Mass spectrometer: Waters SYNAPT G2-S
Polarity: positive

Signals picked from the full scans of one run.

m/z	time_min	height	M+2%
154.983	2.79	1.3e2	-
202.883	2.79	1.0e2	-
328.858	2.79	1.0e2	-
114.954	2.81	1.0e2	-
240.872	2.81	7.4e1	-
104.004	2.82	3.3e2	-
138.945	2.82	1.8e2	-
413.241	2.82	9.3e1	-
208.936	2.84	3.9e2	-
108.956	2.84	2.5e2	-
275.874	2.84	1.7e2	-
279.852	2.84	1.7e2	-
188.929	2.84	9.3e1	-
270.875	2.84	7.2e1	-
95.969	2.84	3.2e2	-
217.849	2.84	2.1e2	-
173.920	2.84	1.0e2	-
56.939	2.84	9.1e1	-
157.997	2.84	7.5e1	-
318.775	2.86	1.7e2	-
184.915	2.86	1.7e2	-
90.972	2.86	1.5e2	-
187.117	2.86	9.1e1	-
151.915	2.87	1.6e2	-
131.999	2.87	1.3e2	-
186.948	2.87	9.2e1	-
268.898	2.88	2.9e2	-
145.923	2.88	1.9e2	-
97.955	2.88	1.2e2	-
152.049	2.88	1.1e2	-
141.976	2.89	2.2e2	-
301.062	2.89	1.8e2	-
168.947	2.89	1.2e2	-
99.964	2.94	3.0e2	-
130.002	2.94	1.8e2	-
295.824	2.94	1.2e2	-
100.927	2.95	4.0e2	-
149.016	2.95	2.4e2	-
114.966	2.95	1.4e2	-
165.904	2.95	1.2e2	-
414.250	2.95	7.1e1	-
117.953	2.95	6.4e1	-
136.056	2.97	2.2e2	-
136.916	2.97	1.5e2	-
139.976	2.97	9.2e1	-
226.862	2.97	8.5e1	-
193.909	2.97	1.8e2	-
158.968	2.98	1.5e2	-
120.007	2.98	1.3e2	-
110.971	2.98	1.1e2	-
347.798	2.98	9.3e1	-
133.059	2.98	7.2e1	-
117.929	2.99	3.2e2	-
217.849	2.99	1.6e2	-
125.980	2.99	1.3e2	-
147.072	2.99	7.9e1	-
115.001	2.99	7.3e1	-
219.043	3.00	1.7e2	-
413.244	3.00	1.4e2	-
98.980	3.00	1.1e2	-
265.887	3.00	5.5e1	-
142.952	3.00	2.3e2	-
140.061	3.00	1.5e2	-
168.944	3.00	1.2e2	-
142.956	3.02	2.1e2	-
279.853	3.02	6.5e1	-
158.966	3.02	1.7e2	-
218.855	3.02	1.2e2	-
177.949	3.02	1.0e2	-
323.814	3.02	8.9e1	-
241.872	3.04	3.5e2	-
167.909	3.04	3.0e2	-
175.910	3.04	1.2e2	-
201.852	3.04	7.2e1	-
102.009	3.05	3.0e2	-
429.221	3.05	1.8e2	-
141.929	3.05	1.4e2	-
219.045	3.05	1.4e2	-
70.938	3.05	9.8e1	-
80.941	3.05	9.5e1	-
154.960	3.05	9.4e1	-
136.068	3.05	8.8e1	-
179.982	3.08	1.8e2	-
214.909	3.08	1.8e2	-
223.896	3.08	1.7e2	-
281.086	3.08	1.4e2	-
194.944	3.08	8.4e1	-
136.916	3.10	2.4e2	-
209.970	3.10	1.9e2	-
191.907	3.10	1.7e2	-
193.895	3.10	1.2e2	-
260.875	3.10	1.1e2	-
138.948	3.10	1.0e2	-
171.142	3.11	2.3e2	-
159.959	3.11	8.3e1	-
232.931	3.11	7.4e1	-
160.957	3.11	7.3e1	-
218.916	3.14	4.0e2	-
213.877	3.14	3.1e2	-
258.872	3.14	2.2e2	-
